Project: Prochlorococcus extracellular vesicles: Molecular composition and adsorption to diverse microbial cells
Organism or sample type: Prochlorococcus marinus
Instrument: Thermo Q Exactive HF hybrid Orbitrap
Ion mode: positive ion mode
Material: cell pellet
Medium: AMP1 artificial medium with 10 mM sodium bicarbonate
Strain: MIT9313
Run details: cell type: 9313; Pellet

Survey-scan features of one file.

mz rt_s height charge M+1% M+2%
175.108 443 5.6e4 - - -
102.092 444 5.3e5 - - -
102.055 444 5.2e5 - - -
183.143 444 6.8e4 - - -
211.093 444 6.7e4 - - -
444.271 445 8.1e4 - - -
398.077 445 7.9e4 - - -
154.086 445 6.8e4 - - -
159.113 445 6.7e4 - - -
227.065 446 3.2e5 1 14 -
228.207 446 1.5e5 - - -
587.453 446 1.5e5 - - -
255.091 446 7.8e4 - - -
352.201 446 7.0e4 - - -
154.061 446 6.1e4 - - -
449.147 447 3.7e5 1 12 -
367.094 447 1.7e5 - - -
223.192 447 1.0e5 - - -
129.077 447 9.7e4 - - -
207.124 447 7.5e4 - - -
125.108 448 5.0e5 - - -
163.098 448 4.9e5 - - -
149.082 448 4.0e5 - - -
152.082 448 3.4e5 - - -
175.098 448 2.9e5 - - -
138.103 448 2.7e5 - - -
96.056 448 1.7e5 - - -
381.110 448 1.6e5 - - -
143.081 448 1.6e5 - - -
155.093 448 1.5e5 - - -
463.163 448 1.4e5 - - -
141.077 448 1.3e5 - - -
189.114 448 1.2e5 - - -
101.108 448 1.2e5 - - -
169.109 448 1.2e5 - - -
206.104 448 1.1e5 - - -
178.098 448 9.7e4 - - -
187.098 448 9.6e4 - - -
131.081 448 8.9e4 - - -
180.113 448 8.8e4 - - -
